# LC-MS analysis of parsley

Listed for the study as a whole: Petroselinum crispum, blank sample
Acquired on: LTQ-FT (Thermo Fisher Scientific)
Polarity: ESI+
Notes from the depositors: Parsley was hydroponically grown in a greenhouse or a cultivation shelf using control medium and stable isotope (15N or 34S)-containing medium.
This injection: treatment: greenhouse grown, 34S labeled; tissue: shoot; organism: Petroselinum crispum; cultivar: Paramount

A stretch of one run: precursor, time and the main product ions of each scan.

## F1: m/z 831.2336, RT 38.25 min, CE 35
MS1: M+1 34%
strong (>30%): 301.0876 302.1235
medium (5-30%): 286.0783
weak (<5%): 287.0560

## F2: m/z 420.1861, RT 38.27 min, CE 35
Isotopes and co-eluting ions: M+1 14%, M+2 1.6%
strong (>30%): 294.9116 222.9589 258.7581
medium (5-30%): 402.6819 271.0305 294.2451 258.0461 270.2178 252.8528 288.0588 276.9007 132.9068
weak (<5%): 402.0603 204.9731

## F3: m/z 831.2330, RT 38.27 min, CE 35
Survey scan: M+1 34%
strong (>30%): 301.0423 302.0596
medium (5-30%): 286.0836
weak (<5%): 287.1336

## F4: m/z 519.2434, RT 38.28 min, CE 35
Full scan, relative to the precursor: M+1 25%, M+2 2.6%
strong (>30%): 254.1194 253.2165
medium (5-30%): 306.8192 501.4086 271.1409 510.2127 500.7753 444.9100 357.2042
weak (<5%): 206.9249 475.2464 432.3666 246.8685 387.4083

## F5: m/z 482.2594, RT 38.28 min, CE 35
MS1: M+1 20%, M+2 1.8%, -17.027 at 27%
strong (>30%): 464.2812 424.2786 423.4146 332.8063
medium (5-30%): 446.2383 465.3023 320.0786 314.8985 303.2216 447.0655 279.0270 419.4731 345.2366 319.0930

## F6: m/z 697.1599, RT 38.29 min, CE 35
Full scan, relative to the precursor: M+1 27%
strong (>30%): 287.0652 288.0871 289.1509 451.1025 450.2308
medium (5-30%): 449.1251 537.1900 536.4508 519.2394 535.0267 331.1763 330.0852
weak (<5%): 329.0266 518.2147

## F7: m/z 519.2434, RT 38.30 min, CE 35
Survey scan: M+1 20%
strong (>30%): 254.1169 253.0726
medium (5-30%): 306.9725 501.3961 271.1011 246.8771
weak (<5%): 357.1163 502.3276 483.3819

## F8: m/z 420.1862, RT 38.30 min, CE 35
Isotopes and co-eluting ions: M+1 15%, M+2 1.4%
strong (>30%): 402.9943 402.0826 295.2416
medium (5-30%): 392.4496 241.1415 333.2937 361.1303 374.2687 271.1234 330.9342 275.2182 137.1617 406.0282 324.0426

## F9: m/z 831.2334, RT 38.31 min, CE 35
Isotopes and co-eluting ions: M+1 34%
strong (>30%): 301.0533 302.0766
medium (5-30%): 286.1068
weak (<5%): 287.1213

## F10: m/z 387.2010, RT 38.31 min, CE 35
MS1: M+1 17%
strong (>30%): 326.2694 167.0722 369.3401
medium (5-30%): 211.0980 193.0871 327.3274 323.2148 225.2061 343.2321 329.0853 368.2789 351.1475 134.9257 355.2733

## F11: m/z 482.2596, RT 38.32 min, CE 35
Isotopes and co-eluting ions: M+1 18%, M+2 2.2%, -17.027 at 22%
strong (>30%): 464.2444 424.3656 320.0556 423.3128
medium (5-30%): 446.3534 465.2462 314.9490 332.7307 302.9275 302.1866 436.4193 297.1690 299.2447 429.0988

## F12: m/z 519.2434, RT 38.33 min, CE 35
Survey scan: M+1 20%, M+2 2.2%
strong (>30%): 253.1487 254.1240
medium (5-30%): 501.3670 271.2213 306.9244 502.3513 188.9739 247.0092 282.9278
weak (<5%): 459.1569 387.2298 207.1706 489.1098 356.7186

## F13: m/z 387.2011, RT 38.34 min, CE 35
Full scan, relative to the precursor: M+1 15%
strong (>30%): 326.3730 167.0866 211.0130 327.2485 368.7054 341.3405
medium (5-30%): 301.3597 193.0793 323.3145 343.3266 207.1311 225.1523 137.0624 342.1418

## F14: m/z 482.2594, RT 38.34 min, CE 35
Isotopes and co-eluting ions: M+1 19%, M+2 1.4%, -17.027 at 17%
strong (>30%): 464.2970 424.4323
medium (5-30%): 332.9455 153.0449 319.0439 320.0980 418.3909 465.1942 473.1153 318.1973 437.1086 423.0728 314.8978 438.3261

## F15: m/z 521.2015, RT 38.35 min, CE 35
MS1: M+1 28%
strong (>30%): 341.0925 503.2465
medium (5-30%): 342.1976 371.1710 353.1335 255.0786 195.2294
weak (<5%): 254.1572 311.2584 485.1880 272.9569 511.9562 234.9544

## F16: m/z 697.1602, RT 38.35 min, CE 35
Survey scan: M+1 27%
strong (>30%): 287.0815 288.0881 451.1667 289.1802 450.1515 449.0027
medium (5-30%): 537.0806 536.1082 519.2277 329.0839
weak (<5%): 534.9344 330.0967

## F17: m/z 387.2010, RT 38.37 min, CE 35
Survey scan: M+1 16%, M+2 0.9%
strong (>30%): 167.1053 369.1007
medium (5-30%): 314.3701 225.2477 368.4306 378.3188 328.2546 355.1634 307.1558 265.3305 341.3643 323.3664 269.1458 329.2609

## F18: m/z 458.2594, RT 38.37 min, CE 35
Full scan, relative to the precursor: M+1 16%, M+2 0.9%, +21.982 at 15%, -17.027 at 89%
strong (>30%): 440.2905 306.1906
medium (5-30%): 326.0141 450.8776 329.1080 284.9205 376.8846 426.1545 311.3554 393.9031 292.9777 304.9276 281.1218 341.2242

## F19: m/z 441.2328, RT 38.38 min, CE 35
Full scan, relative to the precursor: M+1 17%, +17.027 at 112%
strong (>30%): 423.1587 397.2444 306.0535 175.1570 240.2075
medium (5-30%): 368.3426 309.1196 400.7423 385.7268 312.9930 318.2458 295.0980 193.0681 279.1152

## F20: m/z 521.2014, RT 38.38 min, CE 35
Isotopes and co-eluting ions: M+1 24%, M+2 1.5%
strong (>30%): 341.0962 503.1319 342.2526
medium (5-30%): 371.2960 195.1187 323.2045 353.0714 311.1431 190.9564 255.1632 273.0921 163.0225 354.0493 253.2344

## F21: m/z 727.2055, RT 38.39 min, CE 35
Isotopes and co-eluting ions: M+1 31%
strong (>30%): 433.0947 595.1511 479.0256 317.0575 271.0497
medium (5-30%): 565.0319
weak (<5%): 547.1672

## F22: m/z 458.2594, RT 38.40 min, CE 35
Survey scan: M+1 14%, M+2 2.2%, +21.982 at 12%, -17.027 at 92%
strong (>30%): 440.3067 306.1580
medium (5-30%): 296.2506 412.2367 379.9362 448.9107 302.1299 415.4323 326.1165 428.3118 313.2161 396.2940 442.4186 295.0018

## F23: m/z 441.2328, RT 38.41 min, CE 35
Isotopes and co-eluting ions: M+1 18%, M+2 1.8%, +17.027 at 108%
strong (>30%): 423.2591 375.2531 396.3149 175.0867 240.2628 405.1319
medium (5-30%): 354.3883 279.1906 434.9546 318.1473 397.1512 309.1959 161.1228 193.0604

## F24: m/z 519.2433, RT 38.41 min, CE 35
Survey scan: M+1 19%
strong (>30%): 341.1847 371.3330
medium (5-30%): 195.1351 353.0880 253.1392 271.0884 502.5220 272.1748 255.1855 190.8272 388.2164
weak (<5%): 503.3063 439.0602 235.0836

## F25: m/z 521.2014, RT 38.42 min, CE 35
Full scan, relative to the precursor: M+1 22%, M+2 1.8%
strong (>30%): 341.0419 371.2003 342.2252 502.9705
medium (5-30%): 273.1211 372.3177 195.1548 512.1815 352.8574 389.2563 504.0587 253.1669 191.0395 381.0630

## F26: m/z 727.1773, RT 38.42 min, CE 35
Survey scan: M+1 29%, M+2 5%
strong (>30%): 479.0510 317.1351 433.0980 595.1107 271.0399
medium (5-30%): 565.0278 547.1946
weak (<5%): 359.2837

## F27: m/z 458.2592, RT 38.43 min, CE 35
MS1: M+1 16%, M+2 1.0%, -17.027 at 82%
strong (>30%): 440.2206
medium (5-30%): 441.1338 326.0090 414.2369 306.1312 423.2527 249.0499 278.3380 309.0683 277.0267 415.4117 227.0336 400.4073 314.3124

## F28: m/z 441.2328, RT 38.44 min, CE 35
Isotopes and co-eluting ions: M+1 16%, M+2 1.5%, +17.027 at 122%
strong (>30%): 423.2953 375.2892
medium (5-30%): 157.0351 432.3262 369.2149 395.1679 367.7585 405.2179 424.2982 174.9924 278.8939 261.0398 350.3562 318.3009

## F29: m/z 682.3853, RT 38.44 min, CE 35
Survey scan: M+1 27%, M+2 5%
strong (>30%): 503.1842

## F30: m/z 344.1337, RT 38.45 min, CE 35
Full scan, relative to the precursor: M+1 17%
strong (>30%): 164.9837
medium (5-30%): 146.9273 315.3105
weak (<5%): 309.1160 182.1924 162.9338

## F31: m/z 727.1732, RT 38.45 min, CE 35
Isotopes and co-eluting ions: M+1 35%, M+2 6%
strong (>30%): 479.0776 317.1527 433.0982 595.0692
medium (5-30%): 271.0956 565.0305 547.1978
weak (<5%): 359.1869

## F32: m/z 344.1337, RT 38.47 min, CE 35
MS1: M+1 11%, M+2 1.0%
strong (>30%): 164.9373 327.0201 325.7723
medium (5-30%): 146.9613 282.1544 298.1207 309.1420
weak (<5%): 181.9236 316.2139 180.1108

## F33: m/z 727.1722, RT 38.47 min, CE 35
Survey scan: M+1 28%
strong (>30%): 317.1461 479.1217 433.1301
medium (5-30%): 595.0347 565.1870 271.1119 547.2148
weak (<5%): 359.1361

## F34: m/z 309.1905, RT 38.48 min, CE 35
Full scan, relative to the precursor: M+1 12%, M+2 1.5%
strong (>30%): 146.9200 292.1676 280.9146 290.7682 145.0156
medium (5-30%): 278.2176 247.1996 227.2457 213.1276 267.0767 245.1775 251.1500 294.3111 263.8656

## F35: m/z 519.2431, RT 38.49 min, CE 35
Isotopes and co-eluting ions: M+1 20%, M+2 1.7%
strong (>30%): 371.2011 341.1578
medium (5-30%): 272.1994 297.1635 161.0945 195.1405 502.5988
weak (<5%): 352.9595 503.3561 190.8329 465.8163 253.1072 339.0302 320.9154

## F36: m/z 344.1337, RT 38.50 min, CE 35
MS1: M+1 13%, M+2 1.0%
strong (>30%): 326.7292 164.9722
medium (5-30%): 325.8103 146.9642 308.9502

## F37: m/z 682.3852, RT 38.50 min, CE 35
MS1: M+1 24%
strong (>30%): 503.2031

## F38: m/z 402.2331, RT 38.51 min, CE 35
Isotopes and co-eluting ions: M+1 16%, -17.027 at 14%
strong (>30%): 385.1687
weak (<5%): 367.0810

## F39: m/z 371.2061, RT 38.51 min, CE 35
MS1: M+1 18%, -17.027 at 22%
strong (>30%): 353.0887 209.1190 202.9583
medium (5-30%): 225.0292 191.2377 265.1270 177.2107 315.0384 133.0285 287.1944 327.2720 354.3726 303.0618 324.8870

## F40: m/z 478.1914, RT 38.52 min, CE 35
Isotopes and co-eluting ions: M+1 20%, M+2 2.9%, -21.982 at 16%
strong (>30%): 320.8688 338.8653
medium (5-30%): 162.9723 320.1873 284.9931 144.9404 460.3253
weak (<5%): 158.9904 337.7888 303.1368 316.3914 280.9006

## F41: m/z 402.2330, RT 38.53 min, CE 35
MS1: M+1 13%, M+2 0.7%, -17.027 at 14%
strong (>30%): 385.0920

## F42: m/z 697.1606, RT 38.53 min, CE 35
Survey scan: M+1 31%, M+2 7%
strong (>30%): 287.0924 449.0826
medium (5-30%): 535.1667 329.1511 517.1030

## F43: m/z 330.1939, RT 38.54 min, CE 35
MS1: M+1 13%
strong (>30%): 312.3683
medium (5-30%): 302.0627 284.0923
weak (<5%): 102.0308 287.9371 105.9432

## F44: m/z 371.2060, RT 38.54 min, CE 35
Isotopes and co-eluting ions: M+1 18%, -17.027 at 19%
strong (>30%): 353.2721 203.1275 208.9254
medium (5-30%): 343.1875 327.0636 132.9788 340.6765 225.0753 342.2150 356.1506 339.1435 285.2542 327.9196 200.9094

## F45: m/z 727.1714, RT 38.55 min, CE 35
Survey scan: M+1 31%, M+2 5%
strong (>30%): 317.1473 318.2374 480.1105 479.1420
medium (5-30%): 566.1636 565.0508 548.2328 360.2395 359.1529 547.1495
weak (<5%): 595.1386 271.0920 433.2130 434.2006

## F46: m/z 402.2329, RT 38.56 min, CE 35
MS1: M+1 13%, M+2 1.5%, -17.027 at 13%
strong (>30%): 385.1163

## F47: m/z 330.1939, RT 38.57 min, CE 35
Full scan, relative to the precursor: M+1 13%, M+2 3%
strong (>30%): 312.3131
medium (5-30%): 286.2933 284.1213 270.3054
weak (<5%): 311.3563 321.2784 106.0074

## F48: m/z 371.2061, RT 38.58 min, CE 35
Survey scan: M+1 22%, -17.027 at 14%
strong (>30%): 353.2020 208.9680 342.7322 283.0872 296.8205 224.8965 203.0267 327.0283
medium (5-30%): 340.3482 177.0879 289.0413 281.0261 312.1965 339.0418

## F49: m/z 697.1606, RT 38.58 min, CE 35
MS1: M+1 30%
strong (>30%): 287.1334 449.0812
medium (5-30%): 535.1069 329.0986 517.2671

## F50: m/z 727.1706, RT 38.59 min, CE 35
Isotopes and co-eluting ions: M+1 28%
strong (>30%): 317.1600 479.1074
medium (5-30%): 318.1420 480.1445 565.1953 359.1783 566.1959 547.1287

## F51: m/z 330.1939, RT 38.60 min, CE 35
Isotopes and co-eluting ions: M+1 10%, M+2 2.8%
strong (>30%): 312.3208
medium (5-30%): 321.0880 106.0711
weak (<5%): 212.0861 286.3469 102.0542

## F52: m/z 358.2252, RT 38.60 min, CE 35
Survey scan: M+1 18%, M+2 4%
strong (>30%): 340.3748
medium (5-30%): 298.3442 312.3701
weak (<5%): 295.0594 314.3517 106.0575 101.8648

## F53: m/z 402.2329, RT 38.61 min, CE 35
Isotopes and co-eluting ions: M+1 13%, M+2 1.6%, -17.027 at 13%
strong (>30%): 386.1645 385.0938

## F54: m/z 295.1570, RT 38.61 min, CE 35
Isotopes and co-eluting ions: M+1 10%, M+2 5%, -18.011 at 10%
strong (>30%): 277.0978
medium (5-30%): 249.1296
weak (<5%): 188.9631

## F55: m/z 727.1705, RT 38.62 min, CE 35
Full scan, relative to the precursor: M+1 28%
strong (>30%): 317.1191 481.1332 318.1500 319.1809 480.1663 479.1197
medium (5-30%): 567.1052 566.2936 549.1027 359.1354 565.0891 361.2761
weak (<5%): 360.1213 548.1635

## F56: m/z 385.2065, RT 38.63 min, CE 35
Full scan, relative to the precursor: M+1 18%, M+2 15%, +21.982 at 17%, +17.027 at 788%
strong (>30%): 367.1889 235.0631 278.9807 132.9940 339.2176 177.0845 191.0346
medium (5-30%): 251.0863 147.0148 283.1377 341.2063 322.9438 297.0288 207.0897

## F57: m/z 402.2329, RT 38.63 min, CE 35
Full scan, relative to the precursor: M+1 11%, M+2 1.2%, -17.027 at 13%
strong (>30%): 386.1465 385.1432

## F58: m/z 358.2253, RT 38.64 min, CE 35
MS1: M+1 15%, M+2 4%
strong (>30%): 340.3412
medium (5-30%): 312.1798 296.3535 298.2578
weak (<5%): 344.0479 313.1375 295.0946 341.0957 327.1811 316.0589

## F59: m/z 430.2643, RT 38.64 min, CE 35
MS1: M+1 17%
strong (>30%): 385.1361
medium (5-30%): 367.2127

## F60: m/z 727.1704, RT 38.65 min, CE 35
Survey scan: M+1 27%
strong (>30%): 317.0860 481.0529 318.1304 319.1476 480.1514 479.1101 567.1320
medium (5-30%): 549.1544 566.2629 361.2399 360.1598 565.0286 359.2235
weak (<5%): 548.2658
